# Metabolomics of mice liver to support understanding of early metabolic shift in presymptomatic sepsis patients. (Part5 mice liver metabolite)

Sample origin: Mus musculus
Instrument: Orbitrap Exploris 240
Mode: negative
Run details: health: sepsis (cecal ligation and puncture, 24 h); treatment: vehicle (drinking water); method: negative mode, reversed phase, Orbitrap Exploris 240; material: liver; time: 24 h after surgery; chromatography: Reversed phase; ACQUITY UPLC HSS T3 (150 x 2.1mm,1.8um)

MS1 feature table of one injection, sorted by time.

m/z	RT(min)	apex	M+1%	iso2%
159.887	13.50	3.8e4	-	-
102.934	13.51	6.9e4	-	-
550.799	13.53	3.8e4	-	-
223.901	13.54	1.1e5	-	-
672.780	13.54	4.2e4	-	-
358.841	13.54	4.2e4	-	-
452.923	13.54	4.0e4	-	-
219.951	13.57	1.2e5	-	-
302.874	13.57	4.0e4	-	-
778.710	13.57	3.7e4	-	-
124.891	13.58	4.6e4	-	-
289.895	13.58	3.9e4	-	-
174.926	13.60	4.8e4	-	-
127.942	13.60	3.9e4	-	-
99.926	13.61	1.4e5	-	-
241.914	13.61	6.1e4	-	-
83.931	13.61	5.0e4	-	-
216.870	13.61	4.3e4	-	-
390.872	13.61	4.1e4	-	-
175.961	13.62	7.3e4	-	-
573.789	13.62	5.0e4	-	-
309.857	13.62	4.1e4	-	-
350.858	13.62	3.9e4	-	-
147.939	13.62	3.9e4	-	-
145.924	13.62	3.8e4	-	-
320.834	13.62	3.7e4	-	-
102.934	13.63	7.2e4	-	-
463.890	13.63	4.1e4	-	-
321.872	13.64	3.9e4	-	-
318.798	13.65	3.7e4	-	-
176.949	13.67	4.3e4	-	-
527.808	13.67	4.0e4	-	-
297.925	13.69	3.9e4	-	-
223.901	13.71	1.3e5	-	-
102.934	13.71	7.3e4	-	-
100.953	13.71	3.9e4	-	-
462.878	13.72	7.3e4	-	-
288.936	13.72	4.1e4	-	-
162.934	13.72	3.9e4	-	-
155.897	13.73	4.4e4	-	-
451.808	13.73	3.6e4	-	-
149.004	13.74	4.6e4	-	-
464.803	13.74	3.6e4	-	-
147.935	13.75	3.7e4	-	-
527.808	13.77	4.8e4	-	-
305.870	13.77	4.0e4	-	-
426.829	13.77	3.7e4	-	-
350.858	13.77	3.7e4	-	-
308.864	13.79	5.4e4	-	-
189.889	13.79	3.8e4	-	-
191.932	13.80	6.3e4	-	-
489.826	13.80	4.2e4	-	-
89.941	13.82	3.6e4	-	-
318.798	13.83	3.6e4	-	-
102.934	13.84	7.6e4	-	-
219.951	13.87	8.6e4	-	-
544.817	13.87	4.5e4	-	-
157.863	13.87	3.7e4	-	-
130.984	13.88	4.0e4	-	-
550.799	13.88	3.8e4	-	-
102.934	13.90	7.1e4	-	-
158.939	13.90	5.5e4	-	-
669.749	13.90	3.8e4	-	-
657.717	13.91	3.8e4	-	-
223.902	13.93	1.4e5	-	-
209.919	13.93	4.5e4	-	-
216.871	13.93	3.9e4	-	-
556.720	13.94	3.6e4	-	-
290.890	13.95	3.9e4	-	-
176.949	13.96	4.5e4	-	-
266.896	13.96	4.0e4	-	-
251.938	13.97	4.2e4	-	-
172.830	13.97	4.0e4	-	-
365.884	13.97	4.0e4	-	-
515.823	13.99	1.2e5	-	-
561.865	13.99	6.0e4	-	-
597.790	13.99	5.4e4	-	-
178.961	13.99	4.7e4	-	-
493.819	13.99	3.7e4	-	-
260.902	14.01	3.6e4	-	-
219.951	14.02	1.3e5	-	-
204.974	14.02	3.8e4	-	-
134.875	14.04	3.9e4	-	-
238.858	14.04	3.6e4	-	-
223.901	14.06	1.1e5	-	-
544.818	14.06	3.9e4	-	-
155.897	14.06	3.7e4	-	-
174.926	14.09	5.0e4	-	-
672.780	14.10	4.0e4	-	-
462.878	14.13	7.6e4	-	-
264.889	14.13	4.2e4	-	-
172.894	14.14	5.0e4	-	-
154.974	14.17	3.9e4	-	-
515.823	14.20	1.4e5	-	-
219.951	14.20	1.0e5	-	-
527.808	14.20	9.4e4	-	-
597.790	14.20	6.9e4	-	-
146.884	14.20	4.0e4	-	-
451.808	14.20	3.9e4	-	-
223.902	14.21	1.2e5	-	-
518.831	14.21	4.2e4	-	-
266.896	14.21	3.8e4	-	-
102.934	14.22	7.9e4	-	-
174.926	14.22	4.6e4	-	-
346.863	14.22	4.4e4	-	-
672.780	14.25	3.8e4	-	-
624.708	14.26	3.8e4	-	-
231.871	14.27	3.7e4	-	-
83.931	14.28	5.3e4	-	-
174.952	14.28	4.7e4	-	-
127.942	14.28	4.6e4	-	-
557.871	14.28	4.6e4	-	-
561.865	14.28	4.2e4	-	-
251.915	14.28	4.1e4	-	-
284.878	14.28	3.9e4	-	-
131.944	14.28	3.9e4	-	-
474.780	14.29	4.2e4	-	-
289.895	14.30	4.0e4	-	-
181.907	14.30	3.6e4	-	-
738.767	14.32	5.0e4	-	-
172.830	14.35	3.9e4	-	-
308.864	14.37	4.7e4	-	-
452.923	14.37	4.7e4	-	-
318.798	14.37	3.8e4	-	-
538.186	14.38	3.6e4	-	-
130.984	14.39	4.2e4	-	-
288.936	14.39	4.0e4	-	-
216.870	14.39	3.9e4	-	-
470.198	14.40	7.7e4	-	-
712.459	14.40	6.5e4	-	-
452.181	14.40	4.4e4	-	-
473.191	14.41	5.9e4	-	-
325.907	14.41	4.3e4	-	-
158.893	14.41	3.7e4	-	-
404.954	14.41	3.7e4	-	-
223.951	14.42	4.5e4	-	-
304.915	14.42	4.3e4	-	-
136.872	14.42	3.9e4	-	-
487.170	14.43	7.2e4	-	-
425.170	14.44	2.5e5	35	-
383.190	14.44	1.9e5	-	-
402.163	14.44	1.6e5	-	-
134.895	14.44	1.5e5	-	-
450.184	14.44	1.4e5	-	-
219.951	14.44	1.2e5	-	-
200.859	14.44	1.0e5	-	-
444.106	14.44	7.9e4	-	-
466.161	14.44	6.6e4	-	-
171.947	14.44	6.2e4	-	-
440.156	14.44	6.1e4	-	-
410.198	14.44	5.6e4	-	-
147.947	14.44	5.3e4	-	-
397.139	14.44	4.4e4	-	-
357.922	14.44	4.2e4	-	-
472.197	14.44	3.9e4	-	-
201.867	14.44	3.9e4	-	-
321.872	14.44	3.7e4	-	-
464.164	14.46	2.1e5	-	-
460.213	14.46	1.6e5	36	-
456.132	14.46	9.2e4	-	-
446.103	14.46	5.8e4	-	-
500.156	14.46	4.1e4	-	-
633.167	14.47	8.2e4	-	-
503.155	14.47	6.8e4	-	-
462.878	14.47	6.4e4	-	-
542.180	14.47	4.3e4	-	-
565.096	14.47	4.3e4	-	-
214.926	14.47	4.0e4	-	-
483.792	14.47	3.7e4	-	-
454.135	14.48	1.4e5	-	-
575.125	14.48	6.8e4	-	-
445.239	14.48	5.8e4	-	-
147.935	14.48	4.4e4	-	-
297.925	14.48	4.1e4	-	-
501.155	14.49	4.3e4	-	-
305.870	14.49	4.2e4	-	-
367.877	14.49	3.8e4	-	-
507.876	14.50	3.8e4	-	-
498.851	14.51	4.2e4	-	-
84.991	14.51	4.1e4	-	-
527.808	14.51	3.9e4	-	-
550.799	14.52	4.5e4	-	-
102.934	14.53	8.9e4	-	-
175.962	14.53	5.4e4	-	-
754.740	14.54	4.0e4	-	-
261.881	14.54	3.9e4	-	-
340.203	14.55	4.3e4	-	-
426.104	14.58	3.6e4	-	-
276.896	14.59	3.7e4	-	-
102.934	14.61	7.9e4	-	-
320.834	14.65	3.9e4	-	-
308.864	14.66	4.4e4	-	-
407.879	14.66	4.1e4	-	-
157.863	14.67	4.1e4	-	-
306.859	14.68	3.8e4	-	-
274.960	14.70	4.3e4	-	-
343.893	14.71	3.9e4	-	-
141.936	14.74	4.0e4	-	-
544.819	14.74	3.8e4	-	-
619.767	14.75	5.1e4	-	-
174.952	14.76	3.9e4	-	-
384.874	14.78	3.8e4	-	-
464.803	14.78	3.6e4	-	-
515.823	14.79	2.6e5	-	-
219.951	14.79	1.5e5	-	-
500.785	14.79	1.4e5	-	-
527.808	14.79	1.4e5	-	-
597.789	14.79	5.9e4	-	-
350.858	14.79	5.4e4	-	-
526.810	14.79	3.6e4	-	-
102.934	14.82	7.3e4	-	-
199.887	14.82	4.4e4	-	-
611.717	14.82	3.6e4	-	-
191.932	14.85	4.9e4	-	-
304.915	14.86	4.7e4	-	-
425.170	14.89	3.6e4	-	-
297.925	14.90	3.7e4	-	-
744.048	14.90	3.6e4	-	-
754.076	14.92	5.5e4	-	-
200.859	14.93	9.4e4	-	-
413.195	14.93	3.7e4	-	-
124.891	14.96	3.9e4	-	-
